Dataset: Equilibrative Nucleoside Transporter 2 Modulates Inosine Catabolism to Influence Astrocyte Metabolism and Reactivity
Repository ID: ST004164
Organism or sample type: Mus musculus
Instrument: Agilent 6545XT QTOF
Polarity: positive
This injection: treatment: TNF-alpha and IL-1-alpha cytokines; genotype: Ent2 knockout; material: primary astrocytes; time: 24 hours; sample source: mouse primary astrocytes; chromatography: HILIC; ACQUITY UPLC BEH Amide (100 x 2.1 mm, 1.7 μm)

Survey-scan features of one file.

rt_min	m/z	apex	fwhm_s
8.19	779.974	7.8e2	19
8.19	121.101	5.1e2	80
8.19	1023.555	3.3e2	6
8.19	180.998	3.2e2	3
8.19	857.370	1.4e3	18
8.19	714.643	1.2e3	15
8.19	375.097	2.6e2	5
8.20	819.145	3.9e2	7
8.20	859.466	3.8e2	12
8.20	79.054	3.7e2	16
8.21	1071.835	6.9e2	21
8.21	955.520	4.2e2	5
8.21	132.076	3.8e2	20
8.21	818.946	3.6e2	9
8.21	113.115	3.0e2	7
8.22	152.070	3.0e2	4
8.22	125.071	2.8e2	6
8.23	222.112	6.8e2	260
8.23	781.427	4.3e2	21
8.23	716.473	3.7e2	3
8.24	421.328	2.4e2	4
8.24	82.998	3.0e2	8
8.25	955.407	4.0e2	4
8.27	109.064	3.3e2	6
8.28	153.091	3.8e2	10
8.28	156.148	3.4e2	4
8.29	315.239	4.4e2	9
8.29	304.898	3.1e2	10
8.29	127.075	3.0e2	5
8.29	153.138	3.8e2	11
8.30	399.346	3.6e2	35
8.32	142.142	3.0e2	3
8.33	128.070	3.1e2	6
8.33	235.060	2.7e2	9
8.34	111.080	4.0e2	3
8.34	107.086	3.1e2	7
8.34	195.138	2.5e2	3
8.36	143.154	3.2e2	5
8.36	121.064	3.1e2	8
8.36	375.097	2.6e2	4
8.40	127.074	3.7e2	15
8.41	132.076	3.8e2	11
8.44	55.054	3.8e2	17
8.44	121.101	4.1e2	8
8.44	137.096	3.0e2	10
8.44	156.148	2.9e2	10
8.45	153.091	3.5e2	10
8.45	250.986	3.4e2	20
8.46	111.080	4.9e2	11
8.47	82.914	5.5e2	406
8.48	129.101	3.1e2	4
8.48	235.060	2.7e2	8
8.49	225.131	6.4e2	253
8.49	304.898	2.8e2	8
8.51	125.071	3.6e2	5
8.51	139.075	3.5e2	8
8.51	79.054	3.0e2	10
8.53	156.961	3.8e2	18
8.53	107.086	3.0e2	3
8.54	128.126	2.4e2	4
8.56	763.324	4.3e2	11
8.56	827.104	3.2e2	4
8.56	304.898	2.3e2	2
8.57	109.064	4.2e2	7
8.58	901.743	4.0e2	15
8.58	991.817	3.5e2	2
8.58	183.101	3.0e2	2
8.59	139.075	3.1e2	2
8.59	153.138	2.9e2	2
8.59	153.091	3.0e2	10
8.59	165.054	2.8e2	5
8.62	826.852	3.8e2	2
8.64	79.054	3.4e2	10
8.64	992.420	2.8e2	5
8.65	826.932	3.5e2	3
8.66	113.060	4.6e2	129
8.67	992.320	4.4e2	10
8.67	125.071	3.3e2	12
8.67	84.045	3.3e2	14
8.68	902.018	5.8e2	41
8.68	902.202	4.0e2	14
8.69	992.218	4.5e2	20
8.69	137.096	2.6e2	5
8.70	55.054	3.8e2	9
8.71	250.986	3.3e2	10
8.72	127.074	3.5e2	10
8.74	111.080	4.4e2	10
8.74	375.097	3.1e2	4
8.74	111.044	2.7e2	6
8.74	153.138	3.5e2	11
8.74	143.154	2.9e2	5
8.75	139.075	3.7e2	9
8.75	109.064	3.6e2	11
8.76	113.108	7.9e2	22
8.76	826.851	3.5e2	9
8.76	175.119	3.1e2	15
8.77	130.159	3.4e2	16
8.78	156.961	3.9e2	24
8.79	85.910	9.6e2	501
8.79	992.118	5.1e2	17
8.80	992.019	5.7e2	39
8.80	991.918	4.7e2	21
8.80	73.085	3.9e2	2
8.80	128.070	3.1e2	7
8.81	82.998	2.6e2	3
8.82	375.097	3.0e2	2
8.83	223.044	2.5e2	4
8.84	111.044	3.2e2	5
8.84	304.898	3.4e2	15
8.84	79.054	3.3e2	16
8.86	127.074	3.2e2	6
8.88	91.054	4.7e2	177
8.88	132.076	3.3e2	3
8.89	375.098	2.7e2	3
8.90	763.478	3.0e2	4
8.91	174.160	1.0e3	13
8.91	902.110	5.1e2	23
8.91	826.851	3.8e2	10
8.92	902.202	3.9e2	6
8.92	763.401	3.4e2	8
8.92	183.101	2.3e2	4
8.93	992.319	4.1e2	13
8.93	125.071	2.7e2	8
8.94	100.075	3.8e2	18
8.94	261.191	3.3e2	7
8.94	105.102	2.9e2	8
8.94	84.045	2.7e2	4
8.94	153.091	3.0e2	6
8.95	901.746	4.7e2	9
8.96	902.292	2.9e2	3
8.97	901.928	6.6e2	17
8.98	707.261	6.6e2	13
8.98	992.120	4.9e2	19
8.98	55.054	3.7e2	8
8.99	263.145	1.0e3	21
8.99	901.837	6.1e2	36
8.99	275.207	1.3e3	7
9.00	73.084	4.2e2	12
9.00	153.138	3.3e2	6
9.00	127.075	3.1e2	3
9.03	901.744	4.7e2	2
9.03	182.081	2.6e2	6
9.03	116.071	2.6e2	5
9.04	400.648	6.6e2	11
9.06	109.064	4.2e2	13
9.06	902.199	3.5e2	9
9.07	139.075	2.5e2	7
9.08	992.219	5.0e2	3
9.08	111.080	5.2e2	20
9.08	1110.912	3.3e2	3
9.10	130.159	3.5e2	17
9.12	55.054	3.5e2	24
9.13	86.060	9.6e2	162
9.16	375.097	4.2e2	55
9.17	100.075	2.9e2	5
9.20	223.044	2.7e2	5
9.20	79.054	2.7e2	3
9.23	137.096	3.3e2	6
9.23	139.075	3.5e2	11
9.23	128.070	2.9e2	5
9.23	138.951	2.2e2	4
9.24	1110.909	3.4e2	4
9.24	1114.906	2.6e2	3
9.24	421.328	2.4e2	3
9.26	551.326	5.0e2	17
9.26	135.044	2.7e2	5
9.28	252.163	1.3e3	8
9.28	1110.821	3.3e2	3
9.28	70.065	4.2e2	36
9.29	183.101	3.3e2	6
9.30	101.060	4.6e2	37
9.30	252.664	3.9e2	5
9.31	155.069	2.5e2	5
9.35	127.074	4.1e2	26
9.35	109.064	4.0e2	34
9.35	1114.638	3.2e2	9
9.35	1110.824	2.8e2	5
9.38	544.878	3.8e2	3
9.38	153.091	4.3e2	12
9.38	84.045	3.9e2	19
9.38	182.081	3.0e2	5
9.41	155.070	3.1e2	4
9.41	79.054	2.9e2	6
9.43	411.673	4.5e2	9
9.43	100.076	3.2e2	4
9.43	107.086	2.8e2	4
9.43	250.987	3.6e2	25
9.43	138.951	3.0e2	4
9.48	183.101	2.6e2	2
9.48	130.141	3.9e2	15
9.48	128.070	3.1e2	2
9.50	73.085	3.7e2	2
9.52	121.101	4.3e2	74
9.53	165.054	3.1e2	6
9.55	331.234	3.7e2	26
9.57	153.091	3.6e2	8
9.57	127.074	3.0e2	7
9.58	111.080	5.6e2	24
9.61	138.951	3.6e2	8
9.61	79.054	2.7e2	3
